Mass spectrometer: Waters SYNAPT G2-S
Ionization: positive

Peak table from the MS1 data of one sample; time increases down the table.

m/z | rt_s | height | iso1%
262.111 | 706 | 1.9e2 | -
204.150 | 706 | 1.9e2 | -
566.882 | 706 | 1.8e2 | -
605.547 | 706 | 1.7e2 | -
184.112 | 706 | 1.6e2 | -
271.116 | 706 | 1.5e2 | -
136.113 | 711 | 8.3e2 | -
355.153 | 711 | 5.7e2 | -
150.128 | 711 | 5.0e2 | -
114.092 | 711 | 4.4e2 | -
457.349 | 711 | 3.6e2 | -
327.250 | 711 | 2.9e2 | -
436.857 | 711 | 2.4e2 | -
272.157 | 711 | 2.2e2 | -
295.188 | 711 | 2.1e2 | -
351.101 | 711 | 1.8e2 | -
269.208 | 711 | 1.8e2 | -
309.205 | 715 | 4.9e2 | -
147.092 | 715 | 3.7e2 | -
329.231 | 715 | 2.9e2 | -
307.154 | 715 | 2.8e2 | -
251.161 | 715 | 2.5e2 | -
631.566 | 715 | 2.3e2 | -
294.939 | 715 | 2.2e2 | -
190.109 | 715 | 2.2e2 | -
263.125 | 715 | 2.2e2 | -
249.184 | 715 | 2.1e2 | -
277.141 | 715 | 2.0e2 | -
136.076 | 715 | 1.3e2 | -
180.115 | 719 | 3.8e2 | -
259.154 | 719 | 2.1e2 | -
284.909 | 719 | 1.2e2 | -
245.100 | 723 | 8.7e2 | -
137.108 | 723 | 7.8e2 | -
669.964 | 723 | 5.0e2 | -
141.103 | 723 | 2.7e2 | -
124.076 | 723 | 2.4e2 | -
149.072 | 723 | 2.3e2 | -
150.977 | 723 | 1.9e2 | -
173.106 | 723 | 1.8e2 | -
307.182 | 723 | 1.5e2 | -
501.376 | 723 | 1.4e2 | -
271.188 | 726 | 9.9e2 | -
221.077 | 726 | 3.5e2 | -
179.119 | 726 | 3.1e2 | -
389.251 | 726 | 2.5e2 | -
373.223 | 731 | 3.2e2 | -
329.158 | 731 | 2.8e2 | -
181.108 | 731 | 2.2e2 | -
159.099 | 731 | 2.0e2 | -
325.267 | 731 | 1.9e2 | -
252.195 | 731 | 1.8e2 | -
202.134 | 731 | 1.8e2 | -
155.118 | 731 | 1.4e2 | -
221.115 | 734 | 3.6e2 | -
600.308 | 734 | 2.8e2 | -
174.103 | 734 | 2.5e2 | -
249.109 | 734 | 2.3e2 | -
178.098 | 734 | 2.1e2 | -
290.076 | 734 | 2.1e2 | -
192.152 | 734 | 2.1e2 | -
231.136 | 734 | 1.9e2 | -
231.147 | 739 | 3.0e2 | -
127.088 | 739 | 2.1e2 | -
308.208 | 739 | 2.0e2 | -
138.103 | 742 | 9.3e2 | -
144.081 | 742 | 6.2e2 | -
138.092 | 742 | 3.3e2 | -
160.087 | 742 | 1.9e2 | -
265.139 | 742 | 1.9e2 | -
335.127 | 747 | 1.1e3 | 26
271.152 | 747 | 9.9e2 | -
163.098 | 747 | 6.7e2 | -
136.088 | 747 | 5.5e2 | -
193.133 | 747 | 4.6e2 | -
164.119 | 747 | 4.5e2 | -
250.181 | 747 | 3.8e2 | -
698.485 | 747 | 3.3e2 | -
165.049 | 747 | 2.6e2 | -
399.251 | 747 | 2.0e2 | -
326.377 | 747 | 1.9e2 | -
269.209 | 747 | 1.9e2 | -
122.072 | 747 | 1.8e2 | -
379.916 | 747 | 1.5e2 | -
122.097 | 750 | 2.1e3 | -
467.205 | 750 | 1.7e3 | -
301.141 | 750 | 1.1e3 | -
213.146 | 750 | 9.7e2 | -
553.387 | 750 | 9.6e2 | -
441.299 | 750 | 7.4e2 | -
231.121 | 750 | 5.9e2 | -
227.126 | 750 | 5.0e2 | -
151.124 | 750 | 4.7e2 | -
164.144 | 750 | 4.1e2 | -
734.376 | 750 | 3.6e2 | -
149.108 | 750 | 3.3e2 | -
361.243 | 750 | 3.0e2 | -
316.182 | 750 | 2.8e2 | -
368.424 | 750 | 2.7e2 | -
165.139 | 750 | 2.6e2 | -
191.105 | 750 | 2.5e2 | -
221.086 | 750 | 2.5e2 | -
231.083 | 750 | 2.5e2 | -
262.181 | 750 | 2.4e2 | -
192.174 | 750 | 2.2e2 | -
270.979 | 750 | 2.1e2 | -
311.220 | 750 | 1.5e2 | -
168.080 | 750 | 1.4e2 | -
661.393 | 754 | 4.9e2 | -
258.139 | 754 | 4.6e2 | -
175.133 | 754 | 4.3e2 | -
605.546 | 754 | 4.2e2 | -
192.139 | 754 | 3.6e2 | -
126.078 | 754 | 2.9e2 | -
156.081 | 754 | 2.6e2 | -
160.097 | 754 | 2.5e2 | -
304.299 | 754 | 2.4e2 | -
483.178 | 754 | 2.4e2 | -
221.162 | 754 | 2.1e2 | -
241.103 | 754 | 1.7e2 | -
311.927 | 754 | 1.5e2 | -
244.124 | 754 | 1.5e2 | -
351.214 | 754 | 1.3e2 | -
139.099 | 758 | 3.8e2 | -
251.125 | 758 | 3.5e2 | -
181.096 | 758 | 3.4e2 | -
190.098 | 758 | 2.7e2 | -
116.053 | 758 | 2.4e2 | -
100.076 | 758 | 1.5e2 | -
247.118 | 758 | 1.1e2 | -
285.204 | 762 | 5.7e2 | -
259.116 | 762 | 5.2e2 | -
141.067 | 762 | 2.1e2 | -
689.530 | 762 | 1.7e2 | -
163.087 | 762 | 1.6e2 | -
233.079 | 766 | 6.1e2 | -
255.121 | 766 | 6.1e2 | -
250.178 | 766 | 3.9e2 | -
134.097 | 766 | 3.8e2 | -
221.077 | 766 | 3.0e2 | -
172.113 | 766 | 2.9e2 | -
130.160 | 766 | 2.5e2 | -
237.111 | 766 | 2.2e2 | -
166.124 | 766 | 2.2e2 | -
126.066 | 766 | 1.9e2 | -
280.098 | 766 | 1.9e2 | -
371.163 | 770 | 1.7e3 | -
230.248 | 770 | 8.7e2 | -
354.285 | 770 | 5.8e2 | -
273.131 | 770 | 4.0e2 | -
631.568 | 770 | 2.6e2 | -
265.142 | 770 | 2.4e2 | -
252.121 | 770 | 2.4e2 | -
136.077 | 770 | 2.3e2 | -
110.072 | 775 | 8.0e2 | -
177.139 | 775 | 2.4e2 | -
206.191 | 775 | 2.3e2 | -
345.187 | 775 | 2.3e2 | -
118.065 | 775 | 2.1e2 | -
727.504 | 775 | 2.1e2 | -
192.124 | 775 | 1.5e2 | -
684.203 | 778 | 2.5e3 | 69
214.113 | 778 | 3.4e2 | -
166.134 | 778 | 2.9e2 | -
269.137 | 778 | 2.7e2 | -
427.341 | 778 | 2.6e2 | -
262.117 | 778 | 1.7e2 | -
107.061 | 781 | 4.8e2 | -
167.118 | 781 | 2.7e2 | -
182.190 | 781 | 2.1e2 | -
168.113 | 781 | 1.7e2 | -
663.453 | 786 | 2.2e3 | -
201.074 | 786 | 1.4e3 | -
339.158 | 786 | 9.9e2 | -
111.092 | 786 | 9.3e2 | -
158.097 | 786 | 9.0e2 | -
215.089 | 786 | 7.0e2 | -
355.283 | 786 | 6.6e2 | -
130.066 | 786 | 4.4e2 | -
216.129 | 786 | 4.3e2 | -
150.093 | 786 | 4.1e2 | -
295.156 | 786 | 3.2e2 | -
153.103 | 786 | 3.1e2 | -
228.232 | 786 | 3.0e2 | -
175.124 | 786 | 2.9e2 | -
772.617 | 786 | 2.3e2 | -
228.270 | 786 | 2.3e2 | -
189.050 | 786 | 2.1e2 | -
158.154 | 786 | 1.8e2 | -
175.035 | 786 | 1.6e2 | -
102.128 | 789 | 1.7e3 | -
335.125 | 789 | 1.4e3 | -
443.204 | 789 | 9.7e2 | -
315.177 | 789 | 9.6e2 | -
311.256 | 789 | 9.3e2 | -
421.232 | 789 | 8.4e2 | -
441.296 | 789 | 7.9e2 | -
185.115 | 789 | 7.6e2 | -
331.209 | 789 | 7.3e2 | -
297.240 | 789 | 7.0e2 | -
